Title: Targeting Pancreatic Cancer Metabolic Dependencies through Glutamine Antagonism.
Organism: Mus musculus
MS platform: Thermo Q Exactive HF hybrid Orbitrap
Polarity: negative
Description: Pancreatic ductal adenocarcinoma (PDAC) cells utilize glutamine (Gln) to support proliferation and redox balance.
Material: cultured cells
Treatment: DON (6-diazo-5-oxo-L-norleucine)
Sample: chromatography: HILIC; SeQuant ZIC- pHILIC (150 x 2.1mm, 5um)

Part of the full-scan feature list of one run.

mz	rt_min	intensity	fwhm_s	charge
842.5876	2.43	2.7e4	23	-
121.8970	2.46	1.8e5	19	-
121.8762	2.46	1.6e5	10	-
78.0034	2.46	1.3e5	8	-
293.1786	2.46	1.3e5	10	-
804.5729	2.46	1.0e5	122	1
832.6041	2.46	9.7e4	64	1
336.4386	2.46	9.0e4	18	-
325.2735	2.46	7.5e4	26	-
508.4720	2.46	6.7e4	25	-
844.5663	2.46	6.3e4	35	-
775.5463	2.46	5.7e4	11	-
864.5640	2.46	5.6e4	30	-
121.9426	2.46	5.5e4	13	-
350.3052	2.46	5.1e4	26	-
645.4478	2.46	5.1e4	48	-
403.3052	2.46	5.0e4	23	-
370.2774	2.46	4.9e4	14	-
720.4911	2.46	4.7e4	23	-
381.3153	2.46	4.2e4	10	-
341.4194	2.46	3.9e4	24	-
698.5552	2.46	3.7e4	16	-
842.5515	2.46	3.5e4	29	-
746.5334	2.46	3.4e4	18	-
832.5665	2.46	3.2e4	18	-
806.5523	2.46	3.2e4	59	-
371.3519	2.46	3.0e4	14	-
707.5207	2.46	3.0e4	13	-
815.5606	2.46	2.9e4	23	-
384.7623	2.46	2.7e4	20	-
121.8980	2.49	1.8e5	34	-
78.0029	2.49	1.4e5	17	-
778.5565	2.49	1.4e5	57	-
287.2370	2.49	1.1e5	25	-
807.5921	2.49	1.0e5	284	-
716.5213	2.49	7.0e4	59	-
77.9915	2.49	6.4e4	19	-
339.2894	2.49	6.2e4	22	-
751.5448	2.49	6.1e4	34	-
364.3578	2.49	4.7e4	20	-
279.1625	2.49	4.5e4	21	-
403.3418	2.49	4.5e4	33	-
166.0154	2.49	4.5e4	20	-
309.1809	2.49	4.1e4	26	-
267.2686	2.49	4.1e4	26	-
539.5225	2.49	4.1e4	16	-
874.6144	2.49	3.8e4	42	-
487.4124	2.49	3.3e4	16	-
816.5369	2.49	3.2e4	27	-
401.3264	2.49	3.2e4	22	-
77.9986	2.49	3.1e4	21	-
78.0122	2.49	3.0e4	34	-
121.8960	2.53	1.7e5	10	-
78.0020	2.53	1.3e5	8	-
256.3114	2.53	1.2e5	9	-
78.0262	2.53	1.1e5	22	-
253.2914	2.53	1.0e5	14	-
78.0144	2.53	9.9e4	18	-
763.5568	2.53	9.6e4	49	1
293.2475	2.53	8.0e4	19	-
249.1488	2.53	7.1e4	18	-
291.2322	2.53	6.2e4	23	-
121.9008	2.53	5.6e4	11	-
121.9416	2.53	5.4e4	28	-
317.2961	2.53	5.2e4	28	-
254.2712	2.53	5.1e4	8	-
256.1995	2.53	4.8e4	8	-
352.3211	2.53	4.4e4	37	-
319.2636	2.53	4.3e4	30	-
373.2946	2.53	4.2e4	35	-
620.5959	2.53	3.7e4	16	-
121.8311	2.53	2.6e4	41	-
78.0250	2.56	1.5e5	7	-
277.1835	2.56	1.4e5	18	-
291.1989	2.56	9.7e4	22	-
327.2895	2.56	7.8e4	35	-
78.0141	2.56	6.4e4	15	-
78.0307	2.56	5.7e4	23	-
78.0198	2.56	5.4e4	24	-
315.3905	2.56	4.8e4	25	-
322.1651	2.56	4.8e4	24	-
121.8523	2.56	4.7e4	17	-
250.1441	2.56	4.6e4	13	-
121.9297	2.56	4.6e4	28	-
374.3751	2.56	4.1e4	25	-
121.8713	2.56	3.6e4	20	-
464.3654	2.56	3.4e4	11	-
359.2792	2.56	2.9e4	23	-
121.9184	2.59	1.7e5	13	-
256.3091	2.59	1.6e5	18	-
253.2891	2.59	1.3e5	19	-
645.5997	2.59	1.2e5	47	-
301.2161	2.59	1.1e5	23	-
121.8725	2.59	1.1e5	9	-
329.3049	2.59	6.7e4	30	-
121.9064	2.59	6.7e4	31	-
766.5186	2.59	6.7e4	32	-
601.3242	2.59	6.6e4	24	-
78.0185	2.59	6.4e4	16	-
698.5105	2.59	5.8e4	52	1
77.9999	2.59	5.0e4	24	-
78.0362	2.59	4.8e4	30	-
77.9901	2.59	4.8e4	29	-
343.3112	2.59	4.5e4	22	-
121.8683	2.59	4.3e4	17	-
78.0205	2.59	4.0e4	40	-
260.6374	2.59	3.7e4	30	-
121.9200	2.61	1.7e5	24	-
121.8749	2.61	1.7e5	15	-
78.0031	2.61	1.4e5	14	-
299.2582	2.61	1.3e5	21	1
78.0145	2.61	1.1e5	12	-
239.2370	2.61	1.1e5	33	-
387.3102	2.61	1.1e5	28	1
277.2167	2.61	1.0e5	22	-
487.5841	2.61	1.0e5	23	-
239.1393	2.61	7.9e4	127	-
91.0385	2.61	7.7e4	17	-
340.2020	2.61	7.2e4	12	-
463.3623	2.61	6.8e4	30	-
220.0827	2.61	6.2e4	39	-
121.9036	2.61	5.8e4	19	-
672.4953	2.61	5.5e4	33	-
121.8905	2.61	5.2e4	14	-
481.2558	2.61	5.2e4	20	-
341.1912	2.61	4.1e4	30	-
121.9260	2.61	4.1e4	31	-
121.9128	2.61	4.0e4	24	-
278.1788	2.61	3.6e4	16	-
93.7562	2.61	3.5e4	12	-
313.2374	2.61	3.4e4	20	-
78.0283	2.61	3.3e4	33	-
121.8819	2.61	3.3e4	18	-
78.0065	2.61	3.0e4	22	-
216.7072	2.61	2.8e4	20	-
277.1437	2.65	1.8e5	16	-
256.1600	2.65	1.5e5	14	-
269.2118	2.65	1.4e5	19	-
227.1383	2.65	1.3e5	12	-
205.1589	2.65	1.2e5	21	-
251.2008	2.65	1.2e5	20	-
525.3006	2.65	9.7e4	31	-
282.1641	2.65	8.6e4	28	-
510.2903	2.65	8.1e4	28	-
766.5381	2.65	7.3e4	32	-
241.0713	2.65	6.8e4	12	-
233.1538	2.65	6.6e4	41	-
714.5056	2.65	6.5e4	34	-
329.2686	2.65	6.4e4	26	-
361.2947	2.65	6.4e4	32	-
121.8533	2.65	6.2e4	14	-
319.2266	2.65	5.9e4	21	-
743.5399	2.65	5.4e4	48	-
303.1363	2.65	5.3e4	22	-
315.1882	2.65	5.3e4	28	-
332.2665	2.65	5.3e4	33	-
295.2271	2.65	5.1e4	21	-
319.1905	2.65	5.1e4	21	-
168.0491	2.65	4.9e4	31	-
321.2428	2.65	4.8e4	19	-
121.9020	2.65	4.6e4	17	-
374.1127	2.65	4.5e4	28	-
78.0176	2.65	4.0e4	31	-
487.7669	2.65	3.8e4	35	-
585.3019	2.65	3.5e4	25	-
77.9805	2.65	2.9e4	40	-
121.8979	2.67	1.8e5	9	-
121.9203	2.67	1.8e5	9	-
121.8757	2.67	1.6e5	10	-
78.0257	2.67	1.4e5	18	-
271.2273	2.67	1.3e5	21	-
724.5257	2.67	1.2e5	52	1
293.0837	2.67	1.2e5	14	-
295.1539	2.67	8.0e4	14	-
78.0372	2.67	7.6e4	24	-
209.1537	2.67	7.3e4	17	-
779.5606	2.67	6.6e4	48	-
295.0185	2.67	6.5e4	35	-
583.3232	2.67	6.1e4	24	-
78.0321	2.67	5.5e4	24	-
239.2011	2.67	5.4e4	21	-
272.2304	2.67	4.5e4	14	-
307.1550	2.67	4.4e4	21	-
463.2813	2.67	3.7e4	14	-
483.2715	2.67	3.7e4	27	-
610.3705	2.67	3.5e4	24	-
179.0553	2.67	3.4e4	32	-
279.1954	2.71	7.8e4	17	-
437.2659	2.71	7.4e4	37	-
91.0384	2.71	6.8e4	13	-
213.1850	2.71	6.5e4	17	-
78.0381	2.71	6.2e4	28	-
78.0230	2.71	5.7e4	18	-
121.9148	2.71	5.5e4	27	-
78.0294	2.71	5.4e4	30	-
239.1279	2.71	5.3e4	17	-
197.1537	2.71	5.3e4	13	-
78.0008	2.71	5.2e4	31	-
287.2581	2.71	5.0e4	27	-
235.1694	2.71	4.5e4	33	-
